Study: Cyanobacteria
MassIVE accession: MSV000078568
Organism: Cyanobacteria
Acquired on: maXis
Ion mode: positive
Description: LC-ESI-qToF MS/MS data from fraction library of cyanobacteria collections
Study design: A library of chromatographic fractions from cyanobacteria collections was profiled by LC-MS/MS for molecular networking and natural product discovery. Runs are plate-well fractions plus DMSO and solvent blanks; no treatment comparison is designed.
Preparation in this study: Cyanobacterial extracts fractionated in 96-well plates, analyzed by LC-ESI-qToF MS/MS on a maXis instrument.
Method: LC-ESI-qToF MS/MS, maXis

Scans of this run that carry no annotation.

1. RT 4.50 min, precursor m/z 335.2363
105.067[14.8]
133.101[12.9]
187.146[16.9]
205.199[11.1]
246.145[13.1]
291.190[11.1]
315.199[12.2]
317.228[11.6]
333.202[100.0]
333.239[17.1]

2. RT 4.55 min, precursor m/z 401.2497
123.117[32.0]
177.086[73.0]
178.106[33.2]
222.123[30.9]
236.070[31.5]
254.199[30.3]
279.151[30.3]
289.177[38.2]
292.053[34.8]
399.217[100.0]

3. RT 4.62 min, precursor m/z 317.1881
62.976[100.0]
93.073[84.1]
131.087[85.7]
147.034[98.4]
157.098[82.5]
159.120[81.0]
231.140[85.7]
295.136[84.1]
297.235[85.7]
315.188[95.2]

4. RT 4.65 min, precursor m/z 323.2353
101.001[31.2]
131.086[32.6]
200.060[36.2]
235.126[46.8]
235.199[39.0]
261.188[38.3]
265.029[34.1]
273.184[37.6]
291.204[32.6]
321.203[100.0]

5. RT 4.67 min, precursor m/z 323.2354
135.090[61.5]
169.096[66.7]
176.157[65.4]
191.838[69.2]
206.097[65.4]
247.157[64.1]
284.093[66.7]
284.295[65.4]
287.157[100.0]
321.200[92.3]

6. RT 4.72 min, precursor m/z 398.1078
156.139[38.0]
159.115[29.2]
234.044[28.9]
309.175[49.8]
317.211[48.2]
334.145[100.0]
335.149[29.2]
336.139[30.5]
339.191[45.2]
395.205[31.5]

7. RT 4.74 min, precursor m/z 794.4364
137.053[9.0]
186.031[34.6]
211.101[8.4]
260.076[11.1]
358.149[100.0]
359.148[48.1]
360.143[17.3]
459.237[15.7]
460.240[20.5]
709.146[8.6]

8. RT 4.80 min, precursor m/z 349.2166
111.046[16.5]
205.044[17.1]
233.113[17.7]
259.206[20.3]
278.216[19.7]
296.097[16.5]
316.105[18.6]
347.178[42.0]
347.214[100.0]
347.250[26.4]

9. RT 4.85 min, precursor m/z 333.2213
151.110[23.8]
165.051[41.4]
211.118[27.6]
235.137[22.8]
238.116[22.8]
274.126[27.2]
299.199[26.9]
319.228[29.0]
331.185[100.0]
331.211[28.6]

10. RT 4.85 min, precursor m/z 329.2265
89.984[40.3]
134.069[37.3]
167.073[37.3]
167.132[37.3]
216.102[44.0]
218.123[41.8]
285.217[44.8]
302.191[43.3]
327.186[55.2]
327.233[100.0]

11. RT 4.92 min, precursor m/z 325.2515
109.069[44.5]
165.088[43.6]
165.128[77.3]
183.141[49.1]
237.226[46.4]
291.071[47.3]
307.158[45.4]
307.230[70.9]
308.231[75.4]
323.218[100.0]

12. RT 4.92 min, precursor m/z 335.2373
125.060[26.1]
131.086[21.0]
147.120[19.2]
168.994[19.9]
195.106[23.5]
269.060[21.4]
317.215[27.9]
317.266[19.9]
319.237[19.2]
333.205[100.0]

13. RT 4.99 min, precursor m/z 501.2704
197.127[6.1]
239.146[6.7]
279.140[10.7]
321.184[17.2]
381.203[100.0]
382.205[28.5]
401.231[8.5]
441.224[51.8]
442.229[25.0]
443.230[6.0]

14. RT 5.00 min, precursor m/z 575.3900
56.057[5.6]
235.202[6.5]
265.090[6.0]
291.193[100.0]
292.196[22.7]
293.208[5.9]
309.204[18.8]
325.166[8.0]
343.186[9.8]
463.287[6.8]

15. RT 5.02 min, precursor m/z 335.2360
135.113[13.2]
173.101[12.8]
207.096[14.5]
207.168[13.0]
246.161[34.3]
247.166[16.7]
287.160[18.4]
292.197[12.1]
307.161[12.4]
333.202[100.0]

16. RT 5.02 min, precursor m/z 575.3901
291.192[100.0]
292.198[15.2]
307.160[4.4]
309.204[16.5]
310.206[4.0]
325.166[7.3]

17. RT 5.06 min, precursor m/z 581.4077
291.191[57.6]
292.195[21.5]
293.198[14.3]
307.155[11.6]
310.685[12.1]
311.179[20.2]
313.176[100.0]
314.175[22.7]
315.191[15.7]
561.374[17.2]

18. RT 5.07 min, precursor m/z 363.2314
131.089[64.7]
135.055[62.3]
139.078[60.0]
187.075[78.8]
191.106[63.5]
220.041[62.3]
265.278[65.9]
301.218[85.9]
343.178[100.0]
361.155[90.6]

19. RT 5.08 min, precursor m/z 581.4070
261.112[11.0]
291.190[59.0]
292.193[34.1]
311.177[23.7]
313.173[100.0]
314.176[46.1]
315.192[19.5]
340.265[11.8]
490.112[13.2]
579.354[12.4]

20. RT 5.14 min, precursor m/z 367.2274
139.071[7.9]
211.063[7.5]
211.191[8.2]
251.132[7.3]
291.193[100.0]
292.194[15.2]
307.156[10.0]
364.854[7.5]
365.236[10.7]
365.286[7.5]

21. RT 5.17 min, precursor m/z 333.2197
207.099[54.8]
229.078[81.5]
247.127[77.6]
258.274[57.8]
291.192[75.4]
301.214[57.8]
307.160[38.8]
313.176[100.0]
315.192[37.9]
331.190[63.4]

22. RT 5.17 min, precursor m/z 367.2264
139.142[6.1]
214.920[5.4]
215.089[5.4]
227.875[5.8]
255.088[6.2]
291.193[100.0]
291.243[6.3]
292.195[16.3]
300.148[6.0]
365.182[6.6]

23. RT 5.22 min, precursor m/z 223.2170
95.085[17.4]
121.103[23.6]
127.112[27.0]
134.946[18.2]
155.143[100.0]
156.143[32.6]
169.080[11.2]
181.101[11.6]
207.076[11.2]
221.155[11.2]

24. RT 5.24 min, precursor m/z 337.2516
165.116[10.0]
220.140[8.0]
245.057[8.8]
259.091[9.5]
259.279[10.0]
283.083[9.2]
317.207[10.2]
319.236[11.7]
335.182[28.1]
335.219[100.0]

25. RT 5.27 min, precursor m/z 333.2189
137.030[73.6]
159.052[100.0]
167.113[72.3]
206.129[66.7]
214.101[79.2]
215.171[68.1]
223.053[66.7]
258.282[100.0]
268.119[87.5]
318.247[82.0]

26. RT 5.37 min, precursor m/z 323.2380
137.061[29.0]
147.115[13.8]
167.063[11.2]
195.143[10.4]
231.173[11.3]
249.187[11.3]
275.198[13.2]
277.180[100.0]
278.181[12.8]
307.159[12.6]

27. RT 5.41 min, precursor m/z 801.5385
308.073[10.7]
339.185[14.4]
363.168[12.5]
363.213[100.0]
364.219[17.6]
399.214[17.6]
439.215[11.9]
451.232[14.1]
459.233[19.8]
461.241[11.8]

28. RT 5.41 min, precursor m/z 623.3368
271.129[33.1]
291.196[100.0]
307.154[27.0]
308.985[22.4]
325.159[38.4]
352.235[22.1]
357.204[83.2]
358.208[38.4]
363.214[43.7]
507.196[25.1]

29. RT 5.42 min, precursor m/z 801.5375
233.113[17.2]
363.215[100.0]
364.214[13.2]
385.231[13.6]
399.209[18.8]
405.252[13.4]
407.683[20.2]
419.273[15.6]
459.237[19.2]
460.243[13.6]

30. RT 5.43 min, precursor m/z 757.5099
340.114[54.9]
363.212[89.2]
375.224[55.9]
407.182[75.5]
417.231[65.7]
419.272[63.7]
441.151[100.0]
443.233[63.7]
459.237[81.3]
658.998[57.8]

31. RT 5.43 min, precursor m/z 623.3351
150.066[21.9]
255.126[22.6]
271.126[24.5]
291.191[100.0]
291.228[24.8]
292.193[54.4]
313.171[26.6]
343.180[28.1]
357.197[32.1]
378.250[21.9]

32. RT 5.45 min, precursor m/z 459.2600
212.148[10.1]
222.117[9.8]
245.072[8.5]
291.115[12.2]
307.156[10.4]
323.213[8.1]
339.193[28.4]
340.199[17.1]
399.214[100.0]
400.214[26.2]

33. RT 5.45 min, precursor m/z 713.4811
207.118[64.6]
259.136[55.2]
313.171[55.2]
323.088[59.4]
359.219[59.4]
363.212[100.0]
364.217[71.9]
373.206[62.5]
441.152[74.0]
441.302[83.3]

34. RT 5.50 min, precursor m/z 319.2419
117.070[37.7]
133.099[38.6]
145.064[40.0]
161.097[39.1]
173.133[36.8]
181.095[36.4]
242.282[37.7]
253.200[42.3]
301.214[77.7]
317.209[100.0]

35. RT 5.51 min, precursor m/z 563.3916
179.068[26.0]
279.193[100.0]
280.195[15.4]
291.194[31.2]
292.194[9.2]
293.208[15.4]
295.110[5.9]
309.203[26.9]
325.170[4.9]
343.181[4.9]

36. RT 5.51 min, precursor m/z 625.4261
291.193[100.0]
293.203[70.0]
313.170[60.5]
331.188[40.7]
357.199[64.4]
359.223[55.9]
361.193[40.1]
371.165[36.7]
563.364[46.9]
623.360[36.7]

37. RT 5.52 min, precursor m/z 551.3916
263.133[44.0]
279.193[100.0]
280.197[15.2]
281.144[25.8]
291.193[20.5]
292.196[16.5]
293.209[38.6]
295.159[38.0]
313.169[50.0]
314.173[15.7]

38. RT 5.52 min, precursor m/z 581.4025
263.130[63.3]
281.139[30.9]
293.210[55.2]
295.155[100.0]
299.155[25.6]
309.200[52.3]
313.168[74.8]
331.177[30.5]
563.362[64.6]
579.343[29.8]

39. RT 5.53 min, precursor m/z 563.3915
179.068[14.1]
279.193[100.0]
280.196[16.9]
291.195[8.9]
293.207[6.8]
309.204[29.3]
325.168[4.6]

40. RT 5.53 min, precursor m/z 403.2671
167.114[20.6]
183.030[51.0]
193.088[23.4]
202.887[21.0]
249.132[22.6]
253.887[23.0]
254.169[21.8]
261.158[22.2]
357.256[21.8]
401.222[100.0]

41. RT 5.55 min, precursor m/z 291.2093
96.997[51.1]
133.101[40.0]
160.133[47.4]
178.127[38.5]
183.033[100.0]
183.117[46.6]
187.039[48.2]
213.838[38.5]
222.022[40.7]
281.138[50.4]

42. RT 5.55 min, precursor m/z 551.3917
263.132[74.1]
279.193[84.1]
280.197[19.9]
281.142[48.9]
293.209[59.0]
295.158[100.0]
296.161[26.8]
313.170[73.5]
314.170[23.5]
331.176[23.5]

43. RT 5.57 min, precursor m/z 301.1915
131.086[58.4]
143.087[36.8]
151.113[36.4]
159.117[50.0]
173.130[49.6]
189.127[33.4]
197.131[31.2]
199.147[40.4]
299.167[100.0]
299.201[83.5]

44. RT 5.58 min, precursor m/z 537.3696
279.193[100.0]
280.197[16.1]

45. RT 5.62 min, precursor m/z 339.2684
125.062[27.4]
131.090[24.0]
165.103[24.5]
183.079[29.9]
201.046[27.4]
205.124[27.9]
275.201[35.8]
283.082[30.4]
299.072[25.0]
337.235[100.0]

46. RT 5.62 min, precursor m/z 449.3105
156.077[81.5]
186.086[100.0]
210.139[83.1]
244.104[87.7]
281.142[98.5]
334.900[80.0]
343.173[89.2]
359.233[86.1]
403.177[86.1]
447.262[83.1]

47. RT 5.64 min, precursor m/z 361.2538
136.042[25.7]
138.061[23.4]
187.116[24.8]
225.158[30.7]
299.193[29.8]
301.890[33.5]
311.695[30.3]
315.836[28.4]
329.273[23.4]
359.215[100.0]

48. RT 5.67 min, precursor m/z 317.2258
131.086[60.7]
145.004[44.5]
171.124[51.3]
185.053[53.0]
189.048[48.7]
195.147[51.3]
299.200[66.7]
301.213[83.8]
315.194[45.3]
315.230[100.0]

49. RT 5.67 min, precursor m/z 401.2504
219.144[35.5]
271.153[99.0]
272.153[37.1]
275.126[38.6]
291.197[40.2]
293.139[43.9]
321.242[41.8]
383.283[100.0]
399.215[84.7]
399.309[37.6]

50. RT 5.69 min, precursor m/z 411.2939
158.142[10.8]
208.101[11.3]
251.176[10.9]
280.132[9.6]
281.134[100.0]
282.141[16.7]
286.152[10.0]
309.975[11.5]
393.267[12.2]
409.280[19.1]

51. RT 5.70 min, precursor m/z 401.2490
107.085[65.9]
135.119[88.2]
199.056[67.1]
271.150[81.1]
281.943[72.9]
315.150[83.5]
321.239[78.8]
322.240[100.0]
383.344[75.3]
399.211[72.9]

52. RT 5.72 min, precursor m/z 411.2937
169.048[7.7]
269.140[7.8]
281.137[100.0]
282.140[22.6]
313.174[6.6]
316.229[7.2]
343.223[9.2]
393.265[6.8]
409.233[7.8]
409.289[33.8]

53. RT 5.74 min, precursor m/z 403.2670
178.093[40.7]
179.068[27.0]
263.128[31.5]
274.151[47.7]
291.192[68.5]
315.153[72.2]
316.159[27.8]
386.240[32.8]
401.230[100.0]
401.273[30.3]

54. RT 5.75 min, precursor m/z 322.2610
111.062[35.5]
142.076[28.0]
207.142[32.2]
266.153[30.1]
277.212[28.5]
281.179[30.1]
283.171[29.6]
303.230[33.3]
307.225[69.3]
320.256[100.0]

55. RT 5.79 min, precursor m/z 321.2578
133.104[16.4]
163.109[24.5]
227.145[17.1]
249.185[15.7]
277.175[32.8]
283.204[21.5]
301.213[22.6]
302.213[17.6]
303.229[26.3]
319.223[100.0]

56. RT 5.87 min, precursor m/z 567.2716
94.074[47.1]
161.092[44.5]
195.060[72.3]
223.096[71.4]
281.101[72.3]
297.121[45.4]
301.178[51.3]
367.134[100.0]
368.133[58.0]
481.204[48.7]

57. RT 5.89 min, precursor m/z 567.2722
184.077[45.0]
195.064[55.0]
252.152[42.5]
281.097[100.0]
282.109[67.5]
302.132[43.3]
309.134[65.8]
310.059[43.3]
481.217[85.8]
565.181[67.5]

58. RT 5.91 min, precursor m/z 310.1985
147.112[59.3]
154.079[55.1]
158.966[48.3]
162.150[50.0]
177.153[52.5]
179.068[84.7]
207.095[70.3]
217.191[100.0]
235.204[61.0]
241.152[49.2]

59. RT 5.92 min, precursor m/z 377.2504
129.071[24.1]
250.068[27.1]
292.287[21.1]
293.206[100.0]
297.173[23.8]
310.175[22.0]
337.206[33.0]
344.239[18.1]
345.204[28.6]
375.213[49.1]

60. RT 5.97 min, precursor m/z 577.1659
149.023[100.0]
150.027[28.2]
193.048[28.5]
201.080[20.1]
279.196[31.7]
327.183[19.0]
385.096[62.3]
386.092[30.3]
526.300[20.8]
533.109[28.9]

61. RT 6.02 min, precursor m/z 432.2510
183.036[54.2]
203.151[58.9]
221.077[51.4]
259.175[53.3]
321.238[100.0]
334.278[53.3]
350.832[56.1]
364.655[57.0]
376.711[63.6]
430.270[74.8]

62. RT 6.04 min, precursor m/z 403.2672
144.097[67.8]
173.098[64.4]
219.129[60.9]
233.116[62.1]
234.120[90.8]
277.110[63.3]
322.239[72.4]
373.093[65.6]
401.218[71.3]
401.266[100.0]

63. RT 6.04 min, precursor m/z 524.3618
313.119[34.6]
382.235[58.3]
383.251[37.4]
395.232[30.2]
482.488[30.8]
498.486[32.4]
506.321[100.0]
507.328[39.0]
509.012[30.2]
522.319[36.8]

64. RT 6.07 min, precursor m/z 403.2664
123.043[29.6]
135.078[44.4]
202.168[38.6]
205.084[44.9]
234.120[34.9]
273.179[52.4]
275.121[35.4]
315.159[41.8]
401.231[100.0]
401.338[40.2]

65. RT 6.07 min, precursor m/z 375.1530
208.081[12.1]
275.195[12.3]
293.208[100.0]
294.212[58.3]
295.209[13.8]
306.231[9.5]
306.287[11.2]
317.205[10.8]
327.191[11.7]
373.233[12.7]

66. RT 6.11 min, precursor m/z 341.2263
128.063[41.4]
275.201[40.1]
276.201[38.2]
305.249[75.8]
313.178[48.4]
320.082[84.1]
325.212[65.0]
327.184[77.1]
337.191[50.3]
339.248[100.0]

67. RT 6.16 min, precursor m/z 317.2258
145.101[39.3]
155.083[33.9]
161.134[31.1]
169.102[32.7]
171.113[34.2]
191.106[33.1]
283.205[56.5]
301.215[100.0]
315.191[88.0]
315.224[53.3]

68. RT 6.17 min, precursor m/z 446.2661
165.045[67.7]
175.076[75.0]
187.042[82.4]
205.090[72.1]
227.100[82.4]
251.159[75.0]
275.139[80.9]
282.205[73.6]
357.164[79.4]
411.256[100.0]

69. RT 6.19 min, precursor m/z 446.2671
171.081[52.5]
185.042[41.5]
207.105[41.5]
231.112[41.5]
245.113[100.0]
345.315[39.0]
357.167[38.1]
368.996[40.7]
399.842[46.6]
443.230[49.2]

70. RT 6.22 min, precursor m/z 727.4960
122.107[100.0]
143.089[77.2]
226.953[75.7]
231.097[74.2]
263.107[75.7]
335.258[74.2]
349.093[78.8]
368.155[95.4]
392.267[83.3]
404.203[78.8]

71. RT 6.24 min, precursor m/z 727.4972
216.923[80.9]
345.123[100.0]
385.229[69.1]
389.164[79.4]
389.227[72.1]
404.096[69.1]
418.144[70.6]
425.241[79.4]
442.282[72.1]
453.267[73.6]

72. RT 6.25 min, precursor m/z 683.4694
227.193[77.4]
305.233[74.2]
313.165[79.0]
335.903[83.9]
359.242[77.4]
375.188[75.8]
383.695[85.5]
385.237[90.3]
416.311[80.6]
504.243[100.0]

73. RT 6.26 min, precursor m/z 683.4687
135.029[39.6]
226.954[37.4]
277.216[40.3]
322.274[39.6]
343.146[100.0]
361.134[36.0]
371.163[36.7]
401.229[41.7]
407.262[36.0]
621.522[36.0]

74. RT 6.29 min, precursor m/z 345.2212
155.087[12.3]
162.067[9.8]
171.125[9.5]
187.012[15.4]
189.128[9.5]
199.141[16.4]
281.196[9.6]
303.231[9.3]
343.148[100.0]
343.222[33.0]

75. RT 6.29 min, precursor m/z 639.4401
245.120[60.4]
300.838[53.9]
301.177[100.0]
329.212[60.4]
332.136[59.4]
343.146[66.0]
346.174[55.0]
391.294[58.3]
479.221[62.6]
569.475[55.0]

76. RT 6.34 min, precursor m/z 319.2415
127.076[26.8]
137.058[26.3]
155.073[29.3]
165.055[29.8]
195.012[28.3]
235.210[29.3]
256.217[27.8]
275.209[48.7]
301.215[33.3]
317.211[100.0]

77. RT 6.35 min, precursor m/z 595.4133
223.091[14.3]
239.097[13.7]
301.140[53.6]
317.113[34.5]
317.211[17.2]
319.223[100.0]
337.239[12.7]
355.180[12.9]
504.788[12.9]
577.369[13.2]

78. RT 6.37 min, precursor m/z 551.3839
119.085[87.3]
199.097[100.0]
239.094[94.5]
252.207[90.9]
311.179[87.3]
331.719[85.4]
343.016[98.2]
351.082[89.1]
394.224[92.7]
405.473[87.3]

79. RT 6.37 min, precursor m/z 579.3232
165.052[8.5]
195.065[8.5]
212.169[10.0]
219.029[8.5]
223.090[7.9]
301.142[100.0]
302.142[21.9]
322.013[9.8]
372.220[8.4]
443.178[8.5]

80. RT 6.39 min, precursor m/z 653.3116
223.092[27.5]
235.129[33.9]
239.097[20.8]
281.097[38.6]
282.100[23.7]
335.187[30.3]
337.235[100.0]
338.239[33.7]
341.206[34.7]
395.167[36.8]

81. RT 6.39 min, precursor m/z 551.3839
199.095[57.9]
241.122[71.6]
247.032[61.4]
272.150[64.7]
350.966[64.7]
439.149[59.1]
465.237[100.0]
508.994[60.2]
518.225[59.1]
549.258[94.3]

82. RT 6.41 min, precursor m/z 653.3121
195.064[41.9]
223.095[41.3]
281.104[62.0]
309.132[100.0]
319.227[48.9]
337.236[47.3]
341.205[80.4]
342.214[39.1]
367.132[38.6]
395.167[79.9]

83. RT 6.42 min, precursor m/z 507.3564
137.095[92.3]
192.109[87.2]
215.039[74.4]
231.139[79.5]
270.319[65.4]
322.716[65.4]
335.186[100.0]
387.243[65.4]
421.217[76.9]
505.275[74.4]

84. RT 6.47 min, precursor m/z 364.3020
150.088[22.8]
157.097[21.9]
177.122[25.6]
193.145[100.0]
198.078[26.0]
222.144[32.9]
234.149[40.2]
343.173[26.5]
347.271[22.4]
362.238[30.6]

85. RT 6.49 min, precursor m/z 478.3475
108.084[17.0]
218.137[17.0]
274.202[17.9]
323.201[17.6]
434.258[57.8]
435.261[31.0]
447.065[100.0]
448.277[31.3]
449.278[50.2]
449.355[17.9]

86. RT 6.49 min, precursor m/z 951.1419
447.066[40.4]
448.069[15.3]
449.065[74.2]
450.066[24.6]
451.062[28.3]
483.044[25.7]
485.040[100.0]
486.044[28.2]
487.039[81.3]
488.042[20.2]

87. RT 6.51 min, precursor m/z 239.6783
97.011[35.3]
120.092[36.5]
133.123[35.3]
189.935[50.0]
204.117[65.3]
205.049[58.8]
212.098[34.1]
218.131[59.4]
225.147[100.0]
237.173[33.5]

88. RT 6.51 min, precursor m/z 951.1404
447.066[41.7]
449.063[83.3]
450.068[29.9]
451.062[30.0]
483.044[30.7]
484.044[23.1]
485.041[99.8]
486.044[38.2]
487.037[100.0]
488.043[26.2]

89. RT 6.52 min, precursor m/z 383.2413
161.130[12.5]
174.020[10.3]
224.083[14.1]
280.142[13.7]
323.198[100.0]
324.201[31.2]
328.124[11.1]
329.998[11.1]
353.204[10.9]
381.237[14.5]

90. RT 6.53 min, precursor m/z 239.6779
143.074[14.7]
154.108[18.2]
162.972[14.3]
190.103[14.1]
204.118[34.7]
215.032[15.6]
218.135[65.5]
225.144[100.0]
226.150[14.5]
234.116[14.1]

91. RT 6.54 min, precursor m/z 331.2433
91.053[68.3]
115.052[64.7]
149.057[61.0]
193.081[73.2]
246.243[70.7]
257.153[69.5]
262.084[69.5]
265.153[63.4]
279.233[100.0]
329.213[63.4]

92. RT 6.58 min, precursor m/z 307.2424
101.000[40.3]
171.116[41.1]
247.215[34.9]
261.090[35.7]
268.097[39.5]
273.263[34.9]
287.235[36.4]
305.161[61.3]
305.210[100.0]
305.253[39.5]

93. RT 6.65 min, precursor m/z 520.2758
120.081[100.0]
201.059[82.3]
223.134[83.8]
287.212[90.3]
340.090[98.4]
350.182[83.8]
397.234[90.3]
417.718[83.8]
457.132[93.5]
489.082[82.3]

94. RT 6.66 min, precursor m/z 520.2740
133.024[57.5]
163.083[57.5]
197.103[55.2]
245.123[58.6]
277.181[62.0]
363.203[59.8]
484.130[59.8]
498.104[59.8]
502.725[70.1]
517.368[100.0]

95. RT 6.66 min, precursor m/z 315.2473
119.102[35.0]
135.121[53.2]
184.143[32.2]
219.060[33.6]
235.054[32.2]
235.219[30.8]
273.184[35.7]
279.235[30.8]
282.293[32.2]
313.220[100.0]

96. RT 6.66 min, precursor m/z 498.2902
147.043[23.0]
164.072[19.0]
183.022[25.0]
260.066[20.1]
370.235[17.2]
466.141[16.6]
466.233[100.0]
467.239[26.6]
468.232[31.1]
474.131[19.3]

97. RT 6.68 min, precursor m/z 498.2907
147.047[9.4]
164.075[9.7]
183.021[15.7]
260.065[13.3]
356.132[8.4]
370.239[11.1]
406.215[10.1]
466.236[100.0]
467.240[31.0]
468.233[31.0]

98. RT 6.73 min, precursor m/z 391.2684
131.035[49.6]
148.086[52.1]
158.928[48.7]
207.151[47.9]
228.050[52.9]
313.216[67.2]
325.232[51.3]
335.237[50.4]
336.660[50.4]
389.265[100.0]

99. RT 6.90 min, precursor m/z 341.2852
91.930[100.0]
139.000[71.9]
172.912[79.0]
221.141[84.2]
223.140[77.2]
231.074[84.2]
298.187[82.5]
307.167[77.2]
321.671[94.8]
339.202[79.0]

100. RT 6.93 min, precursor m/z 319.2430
117.074[98.2]
151.097[85.8]
157.104[96.5]
167.075[87.5]
211.175[82.2]
247.128[82.2]
268.234[82.2]
276.136[87.5]
286.175[100.0]
300.167[85.8]

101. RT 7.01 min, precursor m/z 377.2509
135.119[32.7]
139.127[43.5]
152.141[35.4]
217.907[33.3]
301.143[48.3]
308.236[34.7]
309.203[82.3]
363.226[33.3]
375.219[41.5]
375.250[100.0]

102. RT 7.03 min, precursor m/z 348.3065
127.111[84.0]
139.110[78.3]
143.086[79.7]
194.115[100.0]
221.162[79.7]
229.086[68.1]
246.228[63.8]
278.180[62.3]
288.915[66.7]
337.373[68.1]

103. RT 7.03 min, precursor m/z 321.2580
107.050[23.9]
131.090[23.4]
133.096[22.9]
134.119[25.4]
145.102[23.4]
274.195[23.4]
277.186[48.8]
278.187[30.2]
301.202[23.4]
319.226[100.0]

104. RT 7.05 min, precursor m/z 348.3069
123.081[48.3]
173.145[45.0]
270.316[100.0]
271.327[45.8]
296.161[48.3]
305.215[75.0]
309.205[82.5]
326.994[45.8]
329.244[48.3]
346.243[66.6]

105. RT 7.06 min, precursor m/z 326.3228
125.062[8.1]
156.141[7.9]
171.135[8.2]
237.217[8.6]
275.198[10.7]
278.177[11.9]
286.994[8.1]
294.278[100.0]
295.281[37.0]
324.250[17.4]

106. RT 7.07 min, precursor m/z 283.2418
113.097[21.8]
121.101[28.8]
127.110[24.9]
134.106[19.3]
135.116[27.7]
169.859[20.0]
205.195[30.2]
223.206[62.5]
251.199[100.0]
252.202[30.2]

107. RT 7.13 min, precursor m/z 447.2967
139.110[65.0]
195.070[71.3]
207.098[100.0]
236.093[71.3]
272.146[62.5]
333.205[61.3]
335.146[73.8]
401.901[78.8]
445.292[82.5]
445.323[76.3]

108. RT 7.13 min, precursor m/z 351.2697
159.084[33.1]
159.106[39.4]
270.318[35.0]
290.077[34.4]
309.177[31.9]
348.275[41.9]
349.177[100.0]
349.241[40.0]
349.285[39.4]
349.332[31.9]

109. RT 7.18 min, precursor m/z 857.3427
147.043[20.6]
237.088[19.3]
611.171[13.8]
639.170[22.6]
701.217[21.2]
719.229[16.2]
759.220[27.9]
839.285[100.0]
840.288[57.0]
841.291[23.4]

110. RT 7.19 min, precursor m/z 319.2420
134.083[53.0]
157.100[51.0]
190.047[53.0]
193.084[100.0]
213.012[53.0]
235.222[53.0]
239.117[51.0]
252.108[55.0]
299.251[65.0]
317.207[80.0]

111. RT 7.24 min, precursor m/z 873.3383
179.108[64.6]
391.029[69.6]
401.096[73.4]
417.295[75.9]
452.296[62.0]
494.144[63.3]
760.239[100.0]
839.290[65.8]
840.289[88.6]
857.274[67.1]

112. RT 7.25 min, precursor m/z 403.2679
111.856[56.8]
173.131[100.0]
237.109[55.8]
275.138[62.1]
276.229[56.8]
305.222[62.1]
307.223[82.1]
308.128[53.7]
321.238[67.4]
322.244[56.8]

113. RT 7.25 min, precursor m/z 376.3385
117.067[70.1]
159.051[85.9]
168.095[68.4]
170.960[80.7]
202.091[77.2]
243.939[75.4]
256.181[100.0]
277.175[87.7]
301.175[78.9]
331.163[73.7]

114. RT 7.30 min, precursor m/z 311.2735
147.813[32.0]
151.122[32.8]
158.963[36.0]
181.119[35.2]
225.062[38.4]
239.166[32.8]
248.902[36.0]
272.875[32.8]
309.089[33.6]
309.203[100.0]

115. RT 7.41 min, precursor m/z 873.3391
147.045[100.0]
458.235[38.5]
569.163[46.7]
602.850[36.3]
640.140[36.3]
690.858[41.5]
799.217[49.6]
829.736[40.0]
840.285[52.6]
856.285[66.7]

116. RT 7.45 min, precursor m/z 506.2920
123.118[35.7]
137.064[35.7]
293.206[54.2]
299.179[38.6]
330.244[42.1]
377.205[40.0]
388.111[41.4]
392.317[100.0]
399.256[42.1]
466.141[44.3]

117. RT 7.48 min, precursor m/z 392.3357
221.175[100.0]
222.179[32.0]
236.162[48.6]
249.205[38.4]
250.178[76.0]
264.193[39.3]
290.208[40.7]
293.207[42.0]
374.304[99.3]
375.305[45.9]

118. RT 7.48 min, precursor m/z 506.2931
154.020[35.9]
165.113[51.0]
235.134[42.8]
278.081[35.9]
299.268[38.6]
303.157[38.6]
373.238[36.6]
392.314[100.0]
393.320[75.2]
394.101[44.1]
